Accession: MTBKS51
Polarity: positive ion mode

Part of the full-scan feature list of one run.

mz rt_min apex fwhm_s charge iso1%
156.994 15.10 4.6e1 22 - -
357.251 15.10 4.1e1 4 - -
555.564 15.10 3.7e1 6 - -
470.458 15.11 1.3e2 20 - -
599.417 15.11 9.6e1 6 - -
512.409 15.11 8.3e1 6 - -
679.180 15.11 7.9e1 2 - -
577.535 15.11 6.6e1 5 - -
770.454 15.11 6.3e1 6 - -
611.466 15.11 6.2e1 3 - -
636.236 15.11 5.6e1 3 - -
771.472 15.11 5.3e1 8 - -
449.378 15.11 4.8e1 6 - -
391.279 15.11 4.4e1 6 - -
569.573 15.11 4.1e1 11 - -
486.390 15.11 3.9e1 6 - -
840.520 15.12 7.8e1 8 - -
654.253 15.12 5.8e1 7 - -
589.531 15.12 5.8e1 11 - -
727.465 15.12 5.2e1 5 - -
286.907 15.12 4.9e1 11 - -
970.573 15.12 4.9e1 4 1 62
619.414 15.12 4.4e1 4 - -
114.018 15.12 3.7e1 31 - -
495.459 15.13 1.2e2 5 - -
620.587 15.13 1.1e2 6 - -
643.241 15.13 1.1e2 10 - -
455.431 15.13 8.8e1 10 - -
612.507 15.13 7.3e1 4 - -
514.429 15.13 7.1e1 4 - -
785.465 15.13 6.7e1 7 1 44
795.496 15.13 5.7e1 8 - -
614.480 15.14 1.3e2 10 - -
583.425 15.14 1.3e2 10 - -
476.409 15.14 1.1e2 6 - -
556.453 15.14 1.0e2 4 - -
529.417 15.14 8.0e1 4 - -
539.517 15.14 7.4e1 7 - -
557.453 15.14 6.5e1 7 - -
591.548 15.14 5.7e1 2 - -
499.387 15.14 5.2e1 7 - -
446.359 15.14 4.8e1 4 - -
642.488 15.14 4.8e1 5 - -
394.339 15.14 4.4e1 3 - -
661.621 15.14 4.2e1 12 - -
645.593 15.14 3.7e1 5 - -
409.347 15.14 3.7e1 8 - -
572.467 15.15 1.5e2 6 - -
335.271 15.15 6.6e1 5 - -
471.464 15.15 6.4e1 13 - -
380.325 15.15 6.1e1 25 - -
628.470 15.15 5.8e1 4 - -
437.368 15.15 5.5e1 5 - -
633.597 15.15 5.4e1 8 - -
640.556 15.15 4.5e1 3 - -
500.502 15.15 4.0e1 8 - -
574.519 15.15 1.2e2 20 - -
502.425 15.15 9.8e1 7 - -
527.423 15.15 5.9e1 7 - -
601.537 15.15 4.0e1 4 - -
490.425 15.16 1.3e2 5 - -
144.985 15.16 9.2e1 14 - -
491.426 15.16 7.9e1 16 - -
648.626 15.16 6.9e1 8 - -
245.880 15.16 6.4e1 18 - -
448.376 15.16 5.7e1 8 - -
460.378 15.16 5.3e1 5 - -
434.372 15.16 5.0e1 7 - -
286.904 15.16 4.7e1 3 - -
475.391 15.16 4.6e1 9 - -
256.916 15.16 3.9e1 7 - -
140.997 15.17 1.4e2 63 - -
142.991 15.17 6.4e1 5 - -
605.569 15.17 6.4e1 12 - -
156.992 15.17 4.5e1 7 - -
112.519 15.18 1.3e2 47 - -
746.499 15.18 1.2e2 5 - -
531.460 15.18 8.5e1 5 - -
650.634 15.18 7.5e1 5 - -
422.366 15.18 7.1e1 3 - -
600.531 15.18 6.9e1 3 - -
477.414 15.18 6.5e1 20 - -
575.510 15.18 6.4e1 4 - -
111.280 15.18 5.6e1 14 - -
241.885 15.18 4.6e1 10 - -
760.553 15.18 4.4e1 8 - -
409.357 15.18 4.3e1 7 - -
459.345 15.18 4.1e1 6 - -
149.028 15.18 3.8e1 11 - -
420.343 15.18 3.8e1 8 - -
490.430 15.19 1.5e2 26 - -
574.514 15.19 1.3e2 5 - -
620.599 15.19 1.1e2 3 - -
451.393 15.19 7.0e1 19 - -
553.539 15.19 6.7e1 4 - -
101.509 15.19 6.1e1 45 - -
443.325 15.19 5.4e1 15 - -
686.513 15.19 5.2e1 3 - -
434.362 15.19 5.0e1 11 - -
825.531 15.19 4.7e1 11 - -
472.476 15.19 4.3e1 17 - -
158.966 15.19 4.2e1 6 - -
584.460 15.20 1.4e2 9 - -
589.521 15.20 6.9e1 5 - -
487.363 15.20 6.0e1 4 - -
598.499 15.20 9.3e1 6 - -
526.525 15.20 8.4e1 4 - -
282.278 15.20 7.9e1 14 - -
439.391 15.20 6.1e1 5 - -
473.356 15.20 5.3e1 3 - -
391.286 15.20 5.2e1 5 - -
510.383 15.20 4.3e1 7 - -
498.485 15.21 1.3e2 5 - -
483.459 15.21 1.1e2 23 - -
588.533 15.21 1.1e2 20 - -
467.427 15.21 1.0e2 12 - -
610.611 15.21 7.1e1 4 - -
366.316 15.21 6.9e1 11 - -
383.215 15.21 5.4e1 9 - -
256.912 15.21 3.9e1 3 - -
514.517 15.21 3.8e1 5 - -
456.447 15.22 1.1e2 39 - -
582.578 15.22 9.6e1 9 1 47
462.399 15.22 7.6e1 8 - -
601.522 15.22 5.7e1 4 - -
668.266 15.22 4.9e1 9 - -
411.353 15.22 4.9e1 8 - -
631.578 15.22 4.7e1 4 - -
519.455 15.23 1.1e2 7 - -
479.429 15.23 9.5e1 21 - -
115.967 15.23 8.3e1 36 - -
436.373 15.23 8.0e1 16 - -
448.388 15.23 6.7e1 6 - -
245.883 15.23 6.3e1 6 - -
599.522 15.23 5.4e1 5 - -
589.238 15.23 5.1e1 5 - -
619.592 15.23 4.9e1 4 - -
611.611 15.23 4.8e1 10 - -
678.671 15.23 3.9e1 3 - -
608.589 15.24 1.2e2 17 - -
243.883 15.24 1.2e2 27 - -
620.592 15.24 1.2e2 5 - -
547.486 15.24 1.1e2 5 - -
445.320 15.24 8.4e1 8 - -
513.511 15.24 5.6e1 11 - -
568.461 15.24 5.5e1 6 - -
659.612 15.24 4.1e1 6 - -
824.530 15.25 7.4e1 15 - -
626.559 15.25 7.2e1 5 - -
515.424 15.25 6.2e1 8 - -
716.531 15.25 5.0e1 10 - -
499.396 15.25 5.0e1 8 - -
668.574 15.25 4.1e1 4 - -
156.997 15.25 4.1e1 3 - -
497.476 15.26 9.9e1 22 - -
702.519 15.26 9.0e1 14 - -
599.421 15.26 7.3e1 3 - -
686.627 15.26 6.1e1 7 - -
555.446 15.26 5.1e1 5 - -
501.399 15.26 5.0e1 4 - -
678.666 15.26 4.7e1 4 - -
397.339 15.26 4.6e1 4 - -
616.443 15.26 4.1e1 7 - -
419.328 15.26 4.0e1 11 - -
472.372 15.26 3.9e1 4 - -
516.445 15.26 1.2e2 11 - -
618.579 15.26 1.0e2 21 - -
648.619 15.26 9.4e1 6 - -
561.509 15.26 8.2e1 8 - -
688.658 15.26 5.5e1 7 - -
631.590 15.26 5.2e1 3 - -
690.665 15.26 4.7e1 4 - -
453.779 15.26 4.6e1 9 - -
527.516 15.26 4.5e1 4 - -
789.503 15.26 4.3e1 6 - -
610.510 15.26 4.2e1 3 - -
457.454 15.26 3.7e1 8 - -
761.470 15.27 1.4e2 6 1 59
100.013 15.27 8.7e1 42 - -
790.562 15.27 6.1e1 14 - -
437.373 15.27 5.4e1 8 - -
629.572 15.27 4.5e1 6 - -
626.255 15.27 4.3e1 7 - -
302.900 15.27 4.3e1 20 - -
661.635 15.27 3.8e1 5 - -
621.260 15.28 1.4e2 6 - -
113.017 15.28 1.2e2 51 - -
450.399 15.28 9.6e1 29 - -
779.491 15.28 9.1e1 8 - -
545.477 15.28 8.2e1 4 - -
612.528 15.28 8.1e1 4 - -
442.431 15.28 7.1e1 6 - -
448.373 15.28 6.4e1 5 - -
623.269 15.28 5.3e1 7 - -
641.255 15.28 5.0e1 3 - -
500.401 15.28 4.7e1 3 - -
613.510 15.28 4.6e1 6 - -
699.597 15.28 4.1e1 4 - -
103.958 15.28 3.9e1 13 - -
663.654 15.28 3.9e1 3 - -
